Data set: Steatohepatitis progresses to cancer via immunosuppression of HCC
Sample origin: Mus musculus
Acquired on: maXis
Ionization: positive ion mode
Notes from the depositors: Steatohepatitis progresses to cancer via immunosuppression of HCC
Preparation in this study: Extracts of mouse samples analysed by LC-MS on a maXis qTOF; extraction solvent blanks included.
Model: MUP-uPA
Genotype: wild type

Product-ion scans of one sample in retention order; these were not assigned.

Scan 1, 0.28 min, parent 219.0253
82.944: 15
84.080: 26
89.072: 19
106.047: 20
120.005: 23
126.024: 31
133.057: 16
147.077: 48
150.977: 23
160.035: 26
173.985: 16
177.059: 34
188.108: 23
200.095: 30
201.083: 32
219.025: 100

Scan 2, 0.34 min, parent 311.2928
81.072: 25
83.085: 28
84.081: 48
85.064: 18
95.086: 26
97.101: 23
107.088: 17
109.096: 18
110.071: 31
111.119: 22
118.085: 19
121.103: 17
123.115: 20
125.132: 17
129.104: 16
130.050: 25
130.084: 17
135.116: 52
136.074: 34
147.079: 24
147.113: 32
150.055: 34
156.065: 19
163.147: 28
195.081: 25
199.167: 25
245.222: 34
247.243: 55
248.083: 19
263.242: 19
265.254: 48
274.089: 33
294.098: 40
295.108: 25
309.177: 26
311.292: 100

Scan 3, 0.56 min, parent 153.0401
84.046: 9
112.953: 7
138.008: 9
153.037: 100

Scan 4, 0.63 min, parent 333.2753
84.080: 11
118.073: 12
120.075: 15
123.121: 15
129.066: 16
130.980: 11
131.086: 19
147.112: 26
148.065: 12
157.095: 11
159.119: 18
165.127: 11
169.089: 11
174.127: 10
175.112: 13
181.122: 15
186.124: 17
187.105: 19
198.080: 11
214.037: 12
216.098: 36
227.202: 11
228.131: 11
238.876: 15
250.125: 11
260.207: 11
283.911: 10
313.317: 12
314.321: 12
314.740: 11
316.029: 13
318.106: 21
324.065: 11
324.179: 19
331.254: 100
333.272: 59

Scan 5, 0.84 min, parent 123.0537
91.808: 6
123.055: 100

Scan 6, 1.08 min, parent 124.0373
113.042: 22
124.038: 100

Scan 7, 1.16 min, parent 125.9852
84.960: 100
99.005: 6
100.024: 7
102.970: 19
125.983: 12

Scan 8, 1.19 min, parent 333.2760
121.058: 6
129.064: 13
131.116: 6
132.844: 6
147.077: 11
151.146: 6
151.972: 7
153.004: 7
166.086: 6
167.082: 7
168.100: 6
171.111: 6
179.042: 6
189.090: 6
201.069: 6
201.122: 13
207.080: 6
213.088: 8
218.085: 10
219.126: 8
229.036: 6
229.115: 6
239.128: 7
242.107: 6
242.142: 8
271.243: 6
287.245: 7
311.187: 7
313.200: 6
315.134: 7
317.213: 6
329.691: 6
331.147: 7
331.199: 6
331.259: 100
333.272: 80

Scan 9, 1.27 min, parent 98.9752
87.003: 13
98.974: 100

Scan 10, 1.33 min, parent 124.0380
102.969: 18
113.035: 9
124.037: 100

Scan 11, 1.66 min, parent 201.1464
86.097: 100
87.098: 4
175.119: 37
199.181: 8
201.146: 42

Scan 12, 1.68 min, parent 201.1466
86.096: 100
87.099: 11
156.112: 8
158.090: 7
173.988: 5
175.116: 27
199.179: 5
201.146: 65

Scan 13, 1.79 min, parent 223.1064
84.079: 5
86.094: 11
113.959: 4
120.080: 100
122.072: 4
129.099: 7
130.086: 8
143.115: 10
144.137: 5
159.966: 8
166.084: 100
167.087: 9
177.101: 40
182.972: 4
189.771: 4
200.101: 6
200.948: 4
200.989: 5
205.098: 8
218.161: 6
219.109: 4
223.103: 73

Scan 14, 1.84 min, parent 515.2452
136.076: 5
141.102: 4
159.077: 4
186.123: 6
188.070: 14
205.094: 13
246.146: 6
302.132: 100
303.145: 17
501.229: 4
512.752: 4
513.232: 6
515.247: 22

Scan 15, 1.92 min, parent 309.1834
86.097: 100
142.122: 6
172.071: 5
173.127: 14
175.118: 25
187.143: 22
215.137: 25
227.103: 5
265.249: 7
269.122: 4
287.134: 6
300.178: 7
304.158: 5
309.185: 67

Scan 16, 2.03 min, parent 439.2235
110.068: 7
116.068: 8
129.102: 4
143.117: 12
162.102: 4
167.079: 4
167.120: 9
170.062: 4
171.113: 26
187.145: 8
213.088: 4
213.126: 5
215.134: 11
227.097: 15
235.119: 5
239.115: 6
286.118: 5
324.150: 9
325.191: 6
327.202: 6
328.146: 4
354.172: 100
354.674: 34
355.673: 4
378.142: 5
389.692: 11
397.149: 5
424.143: 4
428.217: 4
437.195: 8
437.719: 5

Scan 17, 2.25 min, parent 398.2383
86.097: 100
116.068: 52
120.078: 19
136.074: 25
141.105: 21
142.925: 20
145.106: 13
158.093: 19
167.078: 15
169.102: 26
189.066: 18
199.179: 98
201.079: 15
211.755: 18
213.125: 15
215.135: 31
227.173: 60
253.127: 26
283.101: 18
285.154: 21
298.209: 22
332.683: 16
341.183: 18
351.169: 16
351.203: 16
355.183: 17
361.138: 14
378.159: 16
380.164: 15
386.850: 13
395.686: 15
396.203: 24
396.672: 18
398.237: 87

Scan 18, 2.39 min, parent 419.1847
86.096: 4
116.070: 5
187.072: 5
229.156: 6
258.183: 7
275.209: 12
276.193: 16
303.200: 7
308.159: 4
314.168: 5
321.215: 23
339.226: 100
340.228: 12
383.161: 5
419.188: 9

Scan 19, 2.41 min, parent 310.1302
81.071: 9
86.097: 23
95.087: 17
97.100: 11
102.055: 15
107.085: 22
111.029: 9
120.081: 13
129.100: 13
135.116: 20
136.076: 10
149.092: 9
153.129: 14
157.072: 10
179.093: 11
195.155: 12
206.096: 9
219.086: 9
230.117: 20
233.144: 9
247.240: 25
260.136: 10
263.235: 31
264.115: 10
264.177: 10
265.253: 15
266.239: 11
274.108: 14
275.095: 9
280.135: 13
285.193: 9
295.167: 10
297.062: 10
300.687: 12
308.264: 9
310.134: 100

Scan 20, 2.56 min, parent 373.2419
86.096: 100
116.067: 30
120.079: 22
129.062: 22
129.104: 32
132.101: 63
146.024: 22
159.106: 18
167.073: 17
171.121: 17
177.036: 19
187.083: 18
196.139: 25
197.127: 19
200.946: 18
203.100: 23
214.154: 42
215.134: 57
218.120: 19
227.113: 18
230.148: 21
239.117: 17
242.150: 41
244.150: 19
250.957: 19
251.174: 19
263.136: 20
286.107: 18
296.898: 18
311.150: 17
355.233: 28
356.229: 37
357.219: 28
364.673: 18
371.120: 19
371.233: 29

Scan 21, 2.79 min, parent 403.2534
86.095: 22
120.081: 21
132.100: 15
143.117: 49
144.118: 17
159.094: 9
167.062: 9
169.133: 9
171.109: 25
173.127: 8
187.144: 21
191.133: 7
215.139: 22
217.156: 9
223.093: 8
227.142: 14
232.093: 8
233.148: 100
248.177: 7
272.160: 61
273.156: 7
323.154: 7
339.235: 7
350.134: 7
355.146: 8
368.159: 6
385.245: 26
386.247: 9
396.727: 7
397.217: 9
398.248: 7
400.699: 7
401.178: 7
401.206: 7
401.274: 9
401.686: 10

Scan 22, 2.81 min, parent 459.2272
86.096: 8
102.035: 4
215.120: 20
217.117: 100
218.119: 11
245.131: 4
411.214: 5
416.262: 8
457.230: 6
459.226: 24

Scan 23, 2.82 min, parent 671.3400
84.048: 4
136.075: 17
140.071: 7
166.085: 14
173.124: 6
181.094: 4
192.061: 4
202.119: 8
219.079: 7
228.130: 6
230.115: 7
244.094: 6
244.133: 4
247.134: 5
249.159: 10
250.167: 6
277.147: 6
292.135: 7
328.173: 4
346.133: 4
377.176: 17
395.188: 13
405.208: 16
506.262: 6
528.651: 4
561.639: 4
592.205: 4
623.065: 4
635.292: 5
653.342: 7
654.343: 5
655.312: 4
668.284: 4
669.343: 5
669.384: 5
671.337: 100

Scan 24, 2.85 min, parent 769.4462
162.943: 10
197.123: 15
203.103: 74
211.140: 21
213.154: 14
227.101: 10
247.115: 14
257.093: 10
276.130: 9
285.090: 9
298.205: 11
316.202: 10
325.179: 15
327.164: 9
339.172: 9
339.204: 16
362.148: 9
380.165: 9
397.250: 10
413.237: 27
414.240: 15
427.158: 13
434.146: 11
436.104: 9
436.256: 10
457.237: 49
469.117: 9
509.199: 10
514.168: 9
567.349: 12
598.837: 10
633.628: 12
766.286: 11
766.362: 10
767.337: 10
769.449: 100

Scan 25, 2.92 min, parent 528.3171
86.095: 10
110.069: 6
116.069: 9
120.080: 4
129.100: 4
132.100: 3
136.076: 4
147.108: 7
166.058: 9
187.068: 4
187.110: 4
195.086: 11
199.152: 4
199.178: 6
227.178: 5
229.098: 4
229.117: 6
243.130: 4
245.116: 4
251.150: 6
262.140: 11
284.159: 9
308.176: 5
324.145: 8
325.154: 5
358.699: 6
365.118: 5
419.906: 4
449.196: 4
486.328: 4
525.273: 8
525.797: 4
526.169: 6
526.259: 4
526.291: 7
528.319: 100

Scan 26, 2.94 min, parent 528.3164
86.097: 25
120.078: 8
132.106: 7
139.119: 6
141.061: 6
159.075: 7
166.061: 6
169.071: 6
183.150: 7
187.109: 25
189.119: 6
195.086: 6
199.179: 8
201.120: 11
213.118: 8
215.138: 8
219.094: 10
243.955: 6
262.140: 11
263.138: 7
277.122: 6
284.162: 32
286.148: 8
294.195: 10
307.135: 6
308.175: 6
358.687: 13
360.200: 8
415.228: 8
455.238: 8
476.972: 7
525.266: 8
525.762: 7
526.274: 12
526.337: 10
528.315: 100

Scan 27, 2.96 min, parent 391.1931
86.097: 38
115.042: 25
120.080: 25
122.023: 33
130.062: 36
130.089: 21
136.076: 24
155.116: 30
169.073: 25
183.114: 23
190.088: 29
200.139: 80
209.117: 34
211.126: 31
225.171: 23
228.135: 100
235.128: 26
244.112: 21
245.092: 22
247.155: 24
260.195: 22
275.156: 27
277.161: 23
288.160: 83
317.657: 25
317.875: 23
330.179: 35
333.079: 21
351.083: 21
365.696: 23
370.673: 21
371.153: 39
373.867: 24
376.224: 22
381.138: 24
389.180: 32

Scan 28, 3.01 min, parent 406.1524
86.097: 21
110.071: 23
116.068: 47
120.077: 41
122.024: 23
133.102: 20
136.050: 18
136.070: 40
160.005: 16
161.096: 100
164.034: 39
173.124: 16
179.107: 27
201.122: 19
207.101: 36
209.106: 35
219.152: 18
225.111: 93
226.118: 23
243.119: 45
249.174: 25
274.115: 32
283.102: 26
286.135: 17
293.128: 20
300.135: 16
301.034: 18
329.733: 17
339.205: 18
340.209: 19
342.679: 16
365.147: 19
378.167: 21
387.199: 20
404.179: 34
404.219: 58

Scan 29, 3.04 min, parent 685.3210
120.081: 25
136.075: 19
158.087: 10
166.088: 27
175.115: 12
202.084: 17
246.125: 15
247.109: 25
248.103: 11
261.161: 13
264.136: 45
265.112: 10
265.156: 14
274.118: 10
292.129: 23
293.112: 11
325.195: 12
375.163: 12
403.165: 40
404.156: 33
421.167: 18
422.175: 13
457.193: 11
459.224: 11
500.278: 11
520.240: 34
521.252: 16
574.037: 11
610.690: 11
633.715: 11
667.304: 12
668.333: 11
682.361: 14
683.297: 20
683.820: 15
685.322: 100

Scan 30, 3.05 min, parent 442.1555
86.096: 19
120.076: 7
171.113: 6
183.145: 6
184.068: 6
185.165: 7
186.051: 7
187.079: 6
187.146: 6
199.183: 16
203.139: 6
205.158: 6
207.108: 7
213.157: 6
215.137: 72
216.145: 9
217.149: 12
223.169: 6
227.173: 11
228.132: 7
229.154: 100
230.159: 12
231.174: 7
239.097: 6
311.189: 7
327.245: 7
341.219: 6
342.196: 6
344.184: 10
376.217: 6
414.275: 8
425.134: 7
428.204: 8
438.228: 6
439.414: 6
442.156: 26

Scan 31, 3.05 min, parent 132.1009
86.095: 100
113.961: 19
132.103: 52

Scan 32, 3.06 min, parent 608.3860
86.086: 9
89.060: 24
133.083: 13
156.077: 9
159.089: 9
177.111: 14
187.102: 14
189.095: 8
198.088: 11
213.128: 16
215.138: 12
219.116: 8
240.095: 10
253.163: 11
349.153: 8
353.215: 12
359.195: 10
364.123: 10
377.177: 8
390.221: 9
397.254: 9
406.204: 10
440.714: 12
475.198: 9
478.792: 9
479.145: 8
542.195: 10
591.365: 16
592.352: 10
593.258: 9
604.800: 11
605.309: 15
605.825: 14
606.208: 15
606.308: 26
608.391: 100

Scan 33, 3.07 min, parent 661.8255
86.096: 24
129.106: 19
159.088: 32
169.059: 17
173.092: 19
187.137: 18
194.099: 18
200.142: 17
215.137: 33
244.091: 21
245.124: 26
251.055: 19
271.149: 17
279.083: 22
284.122: 19
300.162: 20
315.121: 20
319.162: 32
330.167: 19
339.161: 24
390.176: 18
414.203: 18
442.203: 25
472.748: 17
482.688: 21
489.262: 17
519.832: 19
580.272: 17
616.314: 21
617.016: 20
658.565: 18
658.706: 21
659.218: 21
659.359: 29
660.287: 29
661.824: 100

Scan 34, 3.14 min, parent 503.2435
86.095: 79
116.068: 25
118.083: 36
119.846: 20
120.079: 100
132.099: 29
136.076: 24
159.085: 28
167.019: 18
171.108: 29
175.123: 35
187.105: 23
211.141: 23
215.137: 26
228.138: 17
229.150: 63
243.130: 72
247.136: 22
256.802: 20
263.145: 22
265.150: 41
308.128: 17
334.174: 25
385.181: 20
386.197: 19
388.096: 21
420.133: 25
432.341: 19
449.117: 21
471.239: 25
485.222: 30
500.262: 20
500.722: 18
500.939: 39
501.228: 27
501.283: 24

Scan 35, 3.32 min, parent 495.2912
116.068: 17
120.081: 91
121.081: 15
122.026: 23
129.100: 16
136.073: 44
143.114: 14
145.060: 29
157.102: 15
187.142: 30
213.126: 15
214.157: 16
215.136: 46
219.144: 25
220.150: 21
254.158: 16
262.116: 59
263.136: 17
286.174: 17
295.063: 14
354.222: 22
360.225: 15
365.210: 14
368.193: 20
384.193: 14
387.275: 21
405.253: 14
413.239: 15
418.682: 17
426.231: 17
441.192: 16
472.535: 14
492.230: 14
493.195: 22
493.230: 21
495.295: 100

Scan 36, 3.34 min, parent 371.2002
84.042: 14
86.099: 42
111.076: 12
125.071: 24
125.094: 12
130.062: 22
133.085: 22
147.081: 14
153.062: 18
157.100: 13
157.132: 100
173.035: 14
184.112: 16
185.133: 89
187.109: 35
190.127: 16
205.090: 16
215.134: 25
219.083: 14
237.150: 20
241.118: 20
256.140: 31
274.135: 19
279.143: 28
284.134: 30
285.108: 13
285.176: 14
296.171: 13
298.140: 23
301.169: 16
309.112: 21
341.181: 13
353.161: 27
356.721: 13
361.198: 13
369.235: 33

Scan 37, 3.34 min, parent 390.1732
83.045: 8
93.071: 6
120.082: 8
160.130: 7
184.024: 7
196.134: 6
201.123: 9
204.084: 7
206.065: 7
227.126: 6
229.151: 7
233.165: 10
239.052: 7
249.096: 8
253.139: 8
261.155: 13
274.175: 7
279.163: 10
305.151: 8
337.119: 8
338.063: 6
340.146: 7
347.199: 7
354.660: 10
355.170: 9
355.386: 6
363.660: 12
370.105: 9
371.168: 7
372.167: 9
374.209: 7
377.858: 8
385.808: 6
388.221: 12
388.240: 11
390.169: 100

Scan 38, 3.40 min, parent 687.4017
104.051: 20
116.069: 18
120.079: 21
175.120: 13
178.059: 13
197.125: 17
200.140: 34
213.118: 15
213.157: 20
228.135: 43
229.114: 17
229.153: 14
242.143: 14
242.283: 16
243.133: 26
251.101: 12
316.183: 15
330.141: 15
350.181: 12
437.980: 13
453.772: 20
475.148: 13
507.145: 12
548.931: 13
560.297: 14
569.285: 16
570.887: 13
611.557: 14
673.912: 12
678.254: 12
681.313: 15
683.866: 17
684.445: 15
685.372: 15
685.421: 19
687.402: 100

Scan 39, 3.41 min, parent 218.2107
126.027: 9
158.014: 7
172.081: 13
173.098: 12
178.961: 6
179.801: 7
180.097: 4
181.183: 6
192.956: 6
193.139: 10
195.016: 7
199.145: 5
212.866: 5
218.208: 100

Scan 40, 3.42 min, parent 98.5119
78.002: 59
87.004: 100
95.014: 24
95.030: 39
96.010: 79
